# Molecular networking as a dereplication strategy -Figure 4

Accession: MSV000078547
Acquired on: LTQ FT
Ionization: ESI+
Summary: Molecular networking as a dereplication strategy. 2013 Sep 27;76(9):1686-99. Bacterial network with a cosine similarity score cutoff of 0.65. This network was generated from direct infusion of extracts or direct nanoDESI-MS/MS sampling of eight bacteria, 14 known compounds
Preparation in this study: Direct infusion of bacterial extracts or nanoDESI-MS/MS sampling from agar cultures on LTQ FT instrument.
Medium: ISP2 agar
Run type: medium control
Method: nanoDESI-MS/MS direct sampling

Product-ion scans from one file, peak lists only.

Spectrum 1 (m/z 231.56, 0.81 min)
-----
{71.96, 722}
{85.99, 1000}
{86.99, 53}
{115.94, 80}
{116.96, 48}
{117.87, 82}
{131.97, 292}
{132.91, 55}
{185.00, 363}
{186.08, 61}
{212.46, 39}
{213.02, 512}
{213.95, 284}
{214.94, 325}
-----

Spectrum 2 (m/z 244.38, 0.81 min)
-----
{85.99, 589}
{111.93, 171}
{128.95, 179}
{146.91, 66}
{168.92, 102}
{185.01, 77}
{197.00, 68}
{199.02, 119}
{225.01, 357}
{226.03, 1000}
{227.00, 593}
{228.08, 119}
{234.32, 62}
{235.60, 79}
-----

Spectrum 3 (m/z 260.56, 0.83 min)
-----
{83.94, 95}
{85.95, 65}
{128.94, 1000}
{129.97, 80}
{131.96, 29}
{147.00, 162}
{147.94, 255}
{197.05, 35}
{242.04, 393}
{243.06, 629}
{244.00, 99}
-----

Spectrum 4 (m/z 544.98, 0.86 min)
-----
{364.98, 1000}
{398.20, 104}
{399.11, 113}
{412.00, 182}
{414.04, 103}
{415.20, 108}
{416.24, 105}
{428.18, 112}
{430.21, 102}
{525.26, 277}
{526.21, 642}
{527.14, 586}
{528.12, 339}
{535.01, 195}
-----

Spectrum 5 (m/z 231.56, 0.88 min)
-----
{71.95, 721}
{85.97, 1000}
{86.98, 58}
{115.98, 61}
{116.90, 35}
{117.89, 76}
{131.98, 281}
{132.96, 53}
{157.00, 38}
{184.97, 375}
{186.15, 59}
{213.01, 475}
{214.00, 237}
{214.95, 337}
-----

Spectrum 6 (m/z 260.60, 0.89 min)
-----
{83.94, 85}
{86.00, 57}
{128.98, 1000}
{130.00, 78}
{131.94, 30}
{146.95, 160}
{147.91, 252}
{197.01, 37}
{215.00, 21}
{225.04, 20}
{242.06, 410}
{243.04, 578}
{244.01, 91}
-----

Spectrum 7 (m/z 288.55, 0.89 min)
-----
{139.94, 38}
{155.99, 90}
{157.01, 256}
{158.01, 58}
{174.96, 519}
{176.11, 43}
{212.98, 55}
{229.02, 176}
{242.00, 40}
{253.08, 107}
{269.05, 38}
{270.09, 329}
{271.07, 1000}
{272.03, 201}
-----

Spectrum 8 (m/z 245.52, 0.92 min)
-----
{85.98, 1000}
{128.98, 420}
{131.98, 137}
{133.04, 59}
{146.92, 106}
{156.98, 71}
{175.03, 50}
{199.04, 173}
{199.98, 53}
{226.09, 61}
{226.99, 467}
{227.96, 653}
{228.96, 760}
{235.85, 67}
-----

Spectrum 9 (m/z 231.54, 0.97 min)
-----
{71.96, 740}
{85.97, 1000}
{115.92, 132}
{116.95, 85}
{117.91, 72}
{131.97, 302}
{132.95, 62}
{157.02, 54}
{185.11, 351}
{186.05, 70}
{202.72, 52}
{212.98, 553}
{213.96, 279}
{214.99, 328}
-----

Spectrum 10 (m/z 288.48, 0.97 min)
-----
{139.93, 44}
{156.02, 72}
{156.95, 300}
{157.97, 76}
{174.99, 598}
{176.04, 38}
{212.96, 47}
{229.04, 206}
{241.85, 44}
{253.08, 114}
{269.03, 47}
{270.08, 368}
{271.05, 1000}
{272.02, 213}
-----

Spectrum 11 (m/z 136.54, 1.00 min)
-----
{57.12, 63}
{80.97, 219}
{88.00, 104}
{89.93, 204}
{91.22, 86}
{92.11, 32}
{95.10, 293}
{104.94, 50}
{107.83, 72}
{108.97, 295}
{115.93, 80}
{117.97, 354}
{118.88, 1000}
{119.90, 133}
-----

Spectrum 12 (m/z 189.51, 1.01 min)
-----
{59.97, 53}
{71.98, 528}
{85.99, 676}
{117.95, 157}
{125.96, 87}
{129.97, 228}
{131.96, 71}
{142.97, 798}
{143.97, 140}
{146.90, 144}
{160.79, 62}
{170.94, 1000}
{171.97, 122}
{172.93, 78}
-----

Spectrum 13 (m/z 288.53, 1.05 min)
-----
{139.98, 43}
{155.98, 82}
{156.93, 283}
{157.99, 68}
{175.01, 565}
{212.92, 41}
{228.05, 50}
{229.05, 204}
{241.92, 45}
{253.05, 93}
{268.99, 45}
{270.01, 381}
{271.04, 1000}
{272.06, 202}
-----

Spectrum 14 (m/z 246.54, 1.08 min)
-----
{86.07, 266}
{87.03, 38}
{117.96, 260}
{129.01, 394}
{131.99, 41}
{132.93, 74}
{146.93, 80}
{147.94, 279}
{156.97, 67}
{200.00, 49}
{201.01, 63}
{227.98, 694}
{228.96, 1000}
{229.95, 96}
-----

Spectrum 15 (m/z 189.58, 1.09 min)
-----
{59.98, 59}
{71.97, 555}
{85.94, 860}
{117.94, 212}
{126.06, 90}
{129.95, 230}
{131.94, 97}
{142.95, 952}
{143.91, 221}
{145.98, 62}
{146.94, 216}
{170.94, 1000}
{171.92, 208}
{172.94, 134}
-----

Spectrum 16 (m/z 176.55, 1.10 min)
-----
{59.92, 126}
{61.07, 44}
{114.98, 36}
{115.94, 62}
{116.97, 101}
{129.91, 65}
{130.97, 82}
{148.87, 132}
{157.99, 521}
{158.96, 1000}
{159.93, 44}
-----

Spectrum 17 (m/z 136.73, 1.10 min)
-----
{80.94, 398}
{87.11, 45}
{88.07, 49}
{90.03, 58}
{90.85, 136}
{94.02, 49}
{94.94, 316}
{108.05, 88}
{109.03, 145}
{116.05, 103}
{117.90, 458}
{118.87, 1000}
{119.88, 136}
{126.06, 45}
-----

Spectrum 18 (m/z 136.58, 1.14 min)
-----
{57.00, 32}
{81.04, 208}
{87.93, 79}
{89.94, 40}
{90.95, 92}
{93.99, 25}
{94.95, 213}
{104.87, 34}
{107.93, 102}
{109.04, 195}
{115.95, 66}
{117.97, 182}
{118.94, 1000}
{119.95, 101}
-----

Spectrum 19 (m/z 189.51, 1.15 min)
-----
{60.00, 53}
{71.96, 570}
{85.95, 738}
{117.91, 199}
{125.92, 88}
{130.07, 191}
{132.07, 76}
{142.94, 902}
{143.94, 148}
{146.93, 114}
{160.80, 46}
{170.88, 1000}
{171.93, 116}
{172.94, 82}
-----

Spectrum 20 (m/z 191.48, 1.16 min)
-----
{73.96, 131}
{86.00, 34}
{144.88, 117}
{146.05, 85}
{146.99, 49}
{147.97, 49}
{149.05, 35}
{149.85, 56}
{162.03, 37}
{162.90, 36}
{164.06, 35}
{172.92, 1000}
{173.95, 416}
{175.05, 59}
-----

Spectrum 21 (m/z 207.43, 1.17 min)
-----
{130.87, 24}
{135.07, 22}
{136.97, 102}
{158.92, 24}
{159.91, 31}
{160.91, 42}
{162.11, 32}
{163.03, 30}
{187.95, 113}
{188.94, 1000}
{189.93, 413}
{191.16, 93}
-----

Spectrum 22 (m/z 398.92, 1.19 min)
-----
{215.03, 187}
{228.97, 382}
{250.97, 300}
{267.01, 177}
{268.05, 313}
{286.02, 419}
{354.13, 138}
{355.07, 148}
{380.04, 1000}
{381.14, 925}
{382.10, 346}
{388.61, 212}
{389.25, 260}
{390.06, 236}
-----

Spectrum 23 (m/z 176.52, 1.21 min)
-----
{59.95, 153}
{60.97, 57}
{114.98, 30}
{115.93, 88}
{116.90, 94}
{129.96, 84}
{130.96, 86}
{148.89, 39}
{157.02, 52}
{158.00, 563}
{158.96, 1000}
{160.02, 36}
-----

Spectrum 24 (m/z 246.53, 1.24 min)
-----
{85.99, 288}
{87.07, 53}
{117.94, 143}
{128.94, 432}
{132.92, 71}
{146.97, 95}
{147.96, 236}
{156.93, 68}
{175.10, 49}
{200.01, 58}
{201.00, 61}
{228.00, 708}
{228.99, 1000}
{230.01, 83}
-----

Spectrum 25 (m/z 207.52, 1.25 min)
-----
{71.93, 30}
{121.00, 42}
{122.99, 40}
{130.88, 30}
{136.97, 228}
{139.09, 51}
{151.19, 32}
{161.06, 60}
{162.02, 71}
{179.12, 30}
{188.93, 1000}
{189.95, 833}
{191.01, 210}
{197.90, 37}
-----

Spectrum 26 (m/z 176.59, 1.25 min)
-----
{59.98, 121}
{60.98, 36}
{114.94, 34}
{115.95, 63}
{117.02, 97}
{117.96, 21}
{129.95, 69}
{130.94, 78}
{148.92, 83}
{157.98, 550}
{158.95, 1000}
{160.07, 45}
-----

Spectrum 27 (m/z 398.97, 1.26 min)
-----
{214.93, 228}
{229.03, 592}
{250.97, 378}
{267.00, 203}
{267.99, 299}
{269.96, 132}
{286.08, 506}
{308.06, 140}
{380.04, 929}
{381.09, 1000}
{382.05, 424}
{388.64, 174}
{389.39, 303}
{390.38, 229}
-----

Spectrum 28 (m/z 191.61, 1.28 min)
-----
{73.98, 113}
{118.98, 34}
{122.86, 36}
{144.95, 117}
{146.03, 57}
{146.85, 48}
{147.91, 46}
{149.87, 85}
{161.89, 38}
{163.83, 43}
{172.97, 1000}
{173.92, 460}
{175.02, 47}
{182.99, 33}
-----

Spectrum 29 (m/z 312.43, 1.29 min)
-----
{128.99, 83}
{131.95, 198}
{155.91, 126}
{183.04, 158}
{197.00, 115}
{214.95, 213}
{237.06, 130}
{266.94, 112}
{268.04, 189}
{269.03, 109}
{293.03, 481}
{294.02, 1000}
{295.00, 416}
{302.91, 191}
-----

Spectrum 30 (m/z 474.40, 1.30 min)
-----
{244.05, 111}
{244.97, 213}
{262.02, 124}
{263.08, 136}
{324.96, 132}
{342.99, 191}
{345.09, 129}
{359.90, 202}
{438.12, 101}
{455.20, 621}
{456.13, 1000}
{457.15, 240}
{458.17, 162}
{464.44, 169}
-----

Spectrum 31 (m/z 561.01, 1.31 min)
-----
{413.07, 149}
{414.07, 175}
{429.12, 171}
{430.06, 99}
{432.12, 178}
{445.19, 121}
{516.25, 89}
{524.21, 95}
{525.23, 147}
{542.23, 993}
{543.27, 1000}
{544.18, 286}
{550.77, 208}
{551.61, 245}
-----

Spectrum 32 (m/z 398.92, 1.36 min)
-----
{214.99, 233}
{229.02, 636}
{250.98, 339}
{266.98, 276}
{268.05, 401}
{278.94, 180}
{286.06, 564}
{298.96, 160}
{354.06, 164}
{380.10, 971}
{381.09, 1000}
{382.08, 429}
{388.90, 340}
{389.95, 214}
-----

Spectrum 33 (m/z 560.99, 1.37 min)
-----
{414.15, 135}
{415.21, 108}
{429.10, 145}
{430.03, 111}
{432.21, 154}
{444.19, 164}
{445.16, 120}
{525.14, 132}
{542.17, 809}
{543.19, 1000}
{544.25, 460}
{550.62, 155}
{551.25, 133}
{552.09, 180}
-----

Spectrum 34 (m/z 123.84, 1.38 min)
-----
{67.96, 42}
{71.93, 299}
{77.99, 66}
{80.10, 296}
{81.10, 536}
{82.09, 181}
{91.94, 61}
{94.96, 1000}
{95.93, 312}
{97.08, 54}
{106.00, 662}
{106.77, 135}
{112.17, 165}
{116.19, 41}
-----

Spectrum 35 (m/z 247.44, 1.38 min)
-----
{85.93, 189}
{117.96, 435}
{129.00, 416}
{129.96, 52}
{132.96, 60}
{147.02, 79}
{147.94, 357}
{156.99, 47}
{174.99, 59}
{201.01, 85}
{211.00, 43}
{228.03, 446}
{228.98, 1000}
{230.00, 225}
-----

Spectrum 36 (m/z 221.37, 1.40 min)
-----
{89.94, 134}
{103.99, 659}
{132.96, 52}
{133.93, 78}
{135.01, 58}
{150.00, 54}
{162.88, 84}
{173.97, 165}
{174.98, 488}
{175.99, 180}
{191.93, 56}
{201.97, 611}
{202.98, 1000}
{203.95, 171}
-----

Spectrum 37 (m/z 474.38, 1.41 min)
-----
{245.03, 165}
{245.92, 165}
{263.05, 133}
{327.06, 134}
{343.10, 213}
{345.22, 136}
{357.05, 142}
{360.00, 126}
{438.16, 133}
{455.15, 609}
{456.12, 1000}
{457.15, 341}
{464.78, 101}
{465.67, 121}
-----

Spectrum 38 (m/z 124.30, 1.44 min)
-----
{72.00, 542}
{74.23, 192}
{80.08, 325}
{83.07, 411}
{93.95, 99}
{95.17, 650}
{96.02, 461}
{96.98, 232}
{100.90, 335}
{106.04, 855}
{106.94, 246}
{112.09, 589}
{114.50, 1000}
{115.49, 326}
-----

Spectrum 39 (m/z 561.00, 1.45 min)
-----
{413.06, 116}
{414.07, 124}
{429.11, 173}
{432.08, 135}
{445.18, 122}
{516.19, 135}
{524.13, 108}
{525.12, 141}
{542.12, 1000}
{543.19, 866}
{544.19, 304}
{550.71, 192}
{551.28, 138}
{551.95, 171}
-----

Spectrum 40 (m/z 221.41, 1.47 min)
-----
{89.98, 91}
{103.99, 722}
{133.98, 59}
{134.93, 65}
{148.94, 56}
{149.98, 77}
{162.85, 62}
{173.99, 144}
{174.95, 445}
{175.92, 177}
{201.97, 480}
{202.91, 1000}
{203.92, 213}
{205.05, 58}
-----

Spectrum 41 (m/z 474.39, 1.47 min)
-----
{245.06, 158}
{263.12, 147}
{325.11, 121}
{326.98, 107}
{343.06, 152}
{345.06, 108}
{359.26, 136}
{360.13, 137}
{430.02, 111}
{455.11, 555}
{456.09, 1000}
{457.08, 408}
{464.20, 104}
{464.71, 115}
-----

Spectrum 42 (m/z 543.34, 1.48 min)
-----
{381.00, 211}
{396.99, 143}
{398.06, 143}
{411.04, 178}
{425.16, 157}
{426.19, 150}
{429.09, 203}
{524.19, 403}
{525.13, 1000}
{526.10, 296}
{527.31, 140}
{532.98, 218}
{533.71, 250}
{534.29, 187}
-----

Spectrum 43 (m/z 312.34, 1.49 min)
-----
{131.98, 683}
{156.04, 141}
{182.98, 106}
{196.96, 115}
{215.02, 246}
{236.98, 118}
{266.99, 124}
{268.03, 146}
{276.00, 107}
{293.07, 493}
{294.03, 1000}
{295.05, 438}
{296.01, 106}
{302.64, 208}
-----

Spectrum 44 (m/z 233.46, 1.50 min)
-----
{71.99, 101}
{73.91, 43}
{86.01, 161}
{87.00, 35}
{128.90, 59}
{131.96, 81}
{132.91, 22}
{187.01, 185}
{188.05, 34}
{214.05, 66}
{214.99, 1000}
{215.99, 314}
{216.99, 74}
-----

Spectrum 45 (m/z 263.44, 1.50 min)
-----
{115.97, 1000}
{117.99, 119}
{119.92, 182}
{128.95, 69}
{130.07, 55}
{147.85, 73}
{149.87, 111}
{165.98, 121}
{217.01, 143}
{226.92, 60}
{243.98, 229}
{244.93, 643}
{245.98, 294}
{253.53, 70}
-----

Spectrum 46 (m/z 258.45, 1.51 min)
-----
{89.89, 204}
{103.96, 1000}
{104.93, 50}
{128.95, 72}
{139.99, 356}
{211.96, 35}
{212.97, 257}
{214.02, 78}
{221.99, 90}
{238.96, 87}
{239.96, 353}
{240.96, 176}
{249.50, 44}
{250.11, 41}
-----

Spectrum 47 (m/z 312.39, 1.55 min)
-----
{131.97, 254}
{155.86, 108}
{182.93, 175}
{196.91, 107}
{215.04, 217}
{237.01, 146}
{267.06, 123}
{268.04, 135}
{268.96, 131}
{293.03, 388}
{294.01, 1000}
{295.01, 419}
{302.55, 101}
{303.38, 170}
-----

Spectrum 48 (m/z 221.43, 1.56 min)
-----
{90.10, 64}
{103.94, 808}
{133.95, 89}
{135.08, 40}
{149.92, 70}
{162.75, 44}
{173.99, 102}
{175.00, 467}
{175.88, 196}
{177.07, 39}
{202.01, 398}
{202.99, 1000}
{204.00, 183}
{212.13, 40}
-----

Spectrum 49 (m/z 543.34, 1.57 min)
-----
{380.96, 288}
{397.19, 144}
{412.16, 218}
{413.09, 137}
{415.23, 139}
{427.15, 128}
{428.10, 190}
{430.12, 125}
{507.07, 136}
{524.13, 506}
{525.23, 1000}
{526.20, 734}
{527.37, 272}
{533.09, 287}
-----

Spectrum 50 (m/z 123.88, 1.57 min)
-----
{65.83, 39}
{67.04, 92}
{69.05, 43}
{72.25, 144}
{73.18, 30}
{79.94, 225}
{80.90, 416}
{81.87, 75}
{94.09, 64}
{94.89, 1000}
{95.92, 206}
{106.00, 608}
{107.11, 45}
{114.40, 60}
-----

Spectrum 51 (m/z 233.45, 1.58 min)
-----
{72.00, 88}
{73.91, 42}
{85.98, 161}
{86.94, 26}
{103.94, 22}
{129.01, 48}
{131.94, 68}
{132.93, 21}
{186.98, 220}
{187.96, 35}
{213.98, 42}
{214.97, 1000}
{215.96, 238}
{216.99, 51}
-----

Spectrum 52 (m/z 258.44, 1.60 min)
-----
{89.90, 95}
{103.94, 1000}
{104.99, 64}
{128.97, 98}
{139.93, 384}
{212.97, 294}
{213.99, 95}
{221.98, 89}
{239.06, 78}
{239.99, 394}
{240.96, 239}
{241.89, 59}
{249.66, 50}
{250.20, 44}
-----

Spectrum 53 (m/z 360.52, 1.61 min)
-----
{128.97, 517}
{147.04, 415}
{212.95, 594}
{227.01, 285}
{228.04, 655}
{229.03, 616}
{242.07, 355}
{270.05, 238}
{324.25, 265}
{324.91, 1000}
{341.11, 481}
{342.08, 951}
{343.08, 751}
{344.01, 313}
-----

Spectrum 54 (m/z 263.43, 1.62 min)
-----
{115.93, 1000}
{117.99, 181}
{120.06, 150}
{128.99, 66}
{148.01, 77}
{148.92, 73}
{149.92, 135}
{166.05, 90}
{216.98, 147}
{219.04, 60}
{243.97, 364}
{244.99, 713}
{245.94, 307}
{254.26, 58}
-----

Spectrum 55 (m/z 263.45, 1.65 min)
-----
{115.92, 1000}
{117.91, 176}
{119.94, 181}
{129.02, 75}
{131.89, 135}
{147.95, 91}
{149.93, 109}
{157.03, 55}
{165.99, 95}
{216.94, 122}
{243.99, 263}
{244.96, 670}
{245.99, 316}
{246.99, 64}
-----

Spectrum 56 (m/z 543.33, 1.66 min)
-----
{314.07, 157}
{363.09, 170}
{380.87, 345}
{412.12, 189}
{415.14, 206}
{416.21, 185}
{423.21, 171}
{428.02, 258}
{524.09, 774}
{525.17, 1000}
{526.28, 773}
{527.25, 226}
{532.90, 490}
{533.86, 261}
-----

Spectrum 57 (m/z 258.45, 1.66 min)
-----
{89.90, 65}
{104.00, 1000}
{128.97, 112}
{139.95, 326}
{140.97, 33}
{213.03, 203}
{214.05, 99}
{221.96, 82}
{239.09, 79}
{240.01, 434}
{241.03, 252}
{241.99, 33}
{248.53, 43}
{249.82, 71}
-----

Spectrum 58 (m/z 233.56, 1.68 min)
-----
{71.95, 81}
{73.94, 57}
{86.01, 134}
{104.05, 20}
{117.97, 24}
{128.95, 62}
{131.98, 64}
{187.00, 215}
{188.02, 36}
{214.97, 1000}
{215.97, 388}
{216.96, 82}
-----

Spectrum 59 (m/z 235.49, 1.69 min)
-----
{109.96, 197}
{117.96, 1000}
{131.95, 73}
{137.89, 73}
{161.97, 280}
{165.91, 481}
{166.93, 47}
{189.93, 109}
{190.93, 52}
{207.01, 311}
{208.02, 44}
{216.05, 64}
{216.99, 382}
{217.93, 131}
-----

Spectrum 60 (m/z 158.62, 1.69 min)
-----
{69.97, 143}
{74.08, 54}
{101.99, 36}
{106.86, 71}
{109.97, 37}
{111.92, 1000}
{112.95, 132}
{113.89, 389}
{114.93, 225}
{115.94, 114}
{129.93, 45}
{131.91, 47}
{139.91, 38}
{140.89, 130}
-----

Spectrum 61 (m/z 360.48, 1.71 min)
-----
{128.95, 362}
{147.01, 373}
{212.95, 618}
{226.98, 291}
{228.01, 436}
{228.99, 512}
{242.02, 231}
{242.99, 235}
{324.18, 209}
{324.89, 1000}
{341.03, 365}
{342.06, 625}
{343.06, 594}
{350.42, 211}
-----

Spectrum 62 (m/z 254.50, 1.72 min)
-----
{154.87, 49}
{156.02, 24}
{164.98, 24}
{192.82, 23}
{194.03, 751}
{194.98, 1000}
{196.02, 43}
{208.82, 22}
{210.93, 34}
{211.99, 62}
{219.99, 45}
{236.00, 113}
{236.95, 842}
{238.11, 69}
-----

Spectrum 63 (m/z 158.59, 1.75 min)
-----
{69.95, 155}
{74.00, 51}
{96.96, 34}
{101.92, 37}
{106.86, 54}
{111.94, 1000}
{112.93, 143}
{113.92, 468}
{114.98, 261}
{115.96, 128}
{129.93, 43}
{131.87, 48}
{140.05, 45}
{140.95, 143}
-----

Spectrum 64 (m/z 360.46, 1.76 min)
-----
{128.94, 266}
{130.08, 130}
{147.02, 328}
{212.99, 412}
{226.92, 242}
{228.01, 429}
{229.00, 381}
{242.04, 185}
{324.88, 1000}
{341.07, 287}
{342.05, 649}
{343.04, 473}
{344.17, 167}
{350.18, 143}
-----

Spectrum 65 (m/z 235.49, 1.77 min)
-----
{109.94, 226}
{117.95, 1000}
{131.92, 52}
{137.90, 64}
{161.94, 282}
{165.94, 555}
{166.92, 42}
{179.01, 72}
{190.03, 116}
{191.02, 46}
{207.03, 314}
{207.99, 45}
{217.01, 355}
{217.95, 174}
-----

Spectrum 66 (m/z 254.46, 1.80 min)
-----
{154.94, 43}
{164.99, 20}
{192.97, 24}
{194.02, 803}
{194.99, 1000}
{196.01, 74}
{207.99, 27}
{211.02, 38}
{212.11, 63}
{219.99, 51}
{236.02, 134}
{236.99, 902}
{238.01, 63}
-----

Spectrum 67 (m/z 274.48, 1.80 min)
-----
{142.02, 51}
{146.99, 53}
{156.98, 311}
{158.01, 64}
{174.98, 614}
{176.01, 50}
{198.97, 59}
{214.97, 215}
{229.04, 66}
{238.99, 101}
{256.04, 441}
{257.06, 1000}
{258.00, 143}
{265.26, 65}
-----

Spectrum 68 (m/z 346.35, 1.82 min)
-----
{128.95, 490}
{146.99, 406}
{165.97, 347}
{175.05, 574}
{212.96, 479}
{213.92, 287}
{215.02, 338}
{228.04, 633}
{228.99, 596}
{310.08, 385}
{327.10, 549}
{328.10, 1000}
{329.04, 498}
{336.38, 336}
-----

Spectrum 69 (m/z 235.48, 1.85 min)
-----
{109.93, 234}
{117.95, 1000}
{128.91, 58}
{131.94, 76}
{137.91, 64}
{161.99, 292}
{165.93, 511}
{166.94, 60}
{189.93, 115}
{207.03, 332}
{208.01, 46}
{216.01, 137}
{216.94, 420}
{217.95, 132}
-----

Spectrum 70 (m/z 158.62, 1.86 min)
-----
{69.97, 142}
{74.01, 55}
{98.85, 31}
{106.81, 69}
{109.96, 36}
{111.96, 1000}
{112.95, 129}
{113.94, 437}
{114.95, 263}
{115.95, 98}
{116.92, 37}
{129.91, 65}
{131.90, 56}
{140.94, 135}
-----

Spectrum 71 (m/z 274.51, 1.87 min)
-----
{106.04, 43}
{141.91, 69}
{146.92, 44}
{157.00, 332}
{157.99, 53}
{175.00, 625}
{198.88, 72}
{215.07, 193}
{229.04, 67}
{239.01, 110}
{256.03, 470}
{257.06, 1000}
{258.01, 110}
{265.26, 67}
-----

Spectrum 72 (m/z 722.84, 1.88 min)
-----
{380.02, 185}
{557.12, 158}
{575.08, 192}
{593.22, 164}
{594.10, 170}
{606.16, 154}
{677.28, 153}
{678.42, 158}
{679.31, 161}
{687.15, 164}
{703.30, 1000}
{704.25, 899}
{705.24, 714}
{706.25, 199}
-----

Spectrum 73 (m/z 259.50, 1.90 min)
-----
{83.95, 72}
{103.99, 29}
{105.04, 28}
{128.97, 1000}
{146.96, 155}
{197.05, 44}
{212.98, 123}
{214.05, 40}
{214.92, 26}
{240.02, 49}
{241.00, 106}
{242.02, 441}
{243.02, 483}
{249.96, 46}
-----

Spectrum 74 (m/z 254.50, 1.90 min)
-----
{154.94, 53}
{194.02, 820}
{195.02, 1000}
{195.96, 36}
{207.93, 25}
{210.96, 32}
{212.09, 45}
{219.99, 56}
{236.02, 119}
{237.01, 896}
{238.06, 38}
-----

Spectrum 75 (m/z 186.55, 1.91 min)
-----
{69.95, 283}
{83.88, 21}
{85.99, 20}
{114.95, 32}
{115.92, 631}
{130.04, 37}
{139.98, 41}
{140.92, 47}
{142.90, 26}
{157.95, 27}
{158.94, 29}
{167.84, 1000}
{168.92, 365}
{169.92, 39}
-----

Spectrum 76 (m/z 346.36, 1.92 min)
-----
{128.96, 430}
{146.99, 403}
{165.94, 364}
{174.98, 367}
{184.96, 229}
{213.00, 256}
{213.98, 216}
{215.00, 341}
{228.00, 406}
{228.92, 427}
{310.05, 249}
{327.03, 455}
{328.06, 1000}
{329.05, 519}
-----

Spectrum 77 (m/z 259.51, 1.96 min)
-----
{83.93, 85}
{105.00, 35}
{128.95, 1000}
{129.94, 34}
{146.96, 166}
{197.05, 63}
{212.97, 135}
{214.03, 40}
{239.98, 44}
{240.99, 82}
{242.03, 469}
{243.02, 480}
{249.49, 34}
{250.25, 31}
-----

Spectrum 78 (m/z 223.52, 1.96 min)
-----
{119.95, 190}
{133.91, 152}
{136.96, 43}
{165.98, 372}
{166.93, 48}
{176.96, 1000}
{178.02, 207}
{178.98, 42}
{204.98, 466}
{205.97, 306}
{206.97, 69}
{213.48, 52}
{214.05, 50}
{214.57, 114}
-----

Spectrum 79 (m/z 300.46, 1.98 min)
-----
{116.04, 48}
{131.95, 1000}
{135.96, 89}
{137.08, 44}
{208.95, 47}
{210.92, 113}
{255.03, 54}
{271.01, 116}
{273.05, 52}
{280.98, 137}
{282.00, 168}
{283.01, 189}
{284.07, 59}
{291.45, 61}
-----

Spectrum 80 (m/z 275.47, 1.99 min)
-----
{117.95, 224}
{129.03, 143}
{146.98, 88}
{157.01, 229}
{157.98, 91}
{174.95, 539}
{176.02, 70}
{215.02, 171}
{232.01, 79}
{239.02, 132}
{256.03, 259}
{257.05, 1000}
{258.02, 372}
{259.00, 292}
-----

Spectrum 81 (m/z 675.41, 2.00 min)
-----
{303.19, 57}
{321.20, 59}
{338.27, 1000}
{527.07, 44}
{528.10, 42}
{545.24, 27}
{546.18, 27}
{555.13, 26}
{560.17, 30}
{630.24, 27}
{655.78, 37}
{656.36, 117}
{657.23, 154}
{658.23, 98}
-----

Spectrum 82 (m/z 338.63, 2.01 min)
-----
{158.82, 73}
{184.01, 50}
{212.10, 61}
{226.08, 53}
{240.08, 61}
{268.09, 43}
{279.13, 55}
{303.21, 414}
{304.21, 116}
{319.98, 156}
{321.11, 1000}
{322.13, 240}
{328.49, 56}
{330.20, 45}
-----

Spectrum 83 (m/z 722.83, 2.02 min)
-----
{380.04, 132}
{575.11, 282}
{590.13, 89}
{591.17, 111}
{593.22, 174}
{594.24, 125}
{602.12, 105}
{605.23, 99}
{608.06, 107}
{677.30, 108}
{703.29, 1000}
{704.23, 783}
{705.24, 532}
{706.32, 191}
-----

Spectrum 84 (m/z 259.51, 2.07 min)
-----
{83.93, 79}
{103.97, 25}
{104.98, 39}
{128.94, 1000}
{146.97, 183}
{197.05, 45}
{212.98, 115}
{213.93, 49}
{222.19, 23}
{239.98, 40}
{240.99, 95}
{242.03, 456}
{243.01, 504}
{250.77, 25}
-----

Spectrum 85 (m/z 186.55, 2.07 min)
-----
{69.95, 333}
{86.06, 40}
{114.97, 25}
{115.94, 1000}
{130.01, 26}
{140.08, 20}
{141.04, 28}
{167.86, 774}
{168.96, 527}
{169.92, 26}
-----

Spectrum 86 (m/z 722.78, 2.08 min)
-----
{575.13, 231}
{593.18, 165}
{594.09, 116}
{606.24, 114}
{607.32, 110}
{608.28, 114}
{677.16, 136}
{678.13, 148}
{686.24, 118}
{687.22, 103}
{703.23, 1000}
{704.23, 771}
{705.23, 624}
{706.35, 131}
-----

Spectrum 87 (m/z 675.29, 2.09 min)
-----
{332.02, 169}
{338.22, 1000}
{494.05, 213}
{527.13, 292}
{528.10, 207}
{543.14, 215}
{545.15, 135}
{555.10, 136}
{655.36, 177}
{656.27, 828}
{657.30, 893}
{658.28, 398}
{659.22, 130}
{664.67, 145}
-----

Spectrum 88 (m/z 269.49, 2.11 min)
-----
{109.97, 89}
{135.97, 1000}
{136.96, 254}
{154.92, 25}
{155.93, 63}
{210.02, 24}
{211.04, 93}
{223.00, 44}
{250.02, 23}
{251.02, 539}
{251.99, 91}
{253.06, 254}
-----

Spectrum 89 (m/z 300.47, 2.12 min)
-----
{131.89, 434}
{135.99, 234}
{186.00, 185}
{210.94, 372}
{245.00, 168}
{253.97, 155}
{271.03, 180}
{273.10, 175}
{280.97, 177}
{282.04, 446}
{282.98, 1000}
{283.93, 200}
{290.48, 268}
{291.91, 242}
-----

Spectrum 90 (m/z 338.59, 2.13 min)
-----
{156.95, 50}
{175.07, 49}
{240.16, 55}
{268.16, 48}
{279.06, 50}
{279.80, 47}
{303.20, 415}
{304.17, 142}
{318.98, 73}
{320.04, 195}
{321.16, 1000}
{322.19, 314}
{328.52, 85}
{329.18, 60}
-----

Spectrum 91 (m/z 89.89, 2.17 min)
-----
{60.16, 186}
{61.36, 1000}
{61.93, 919}
{71.97, 116}
-----
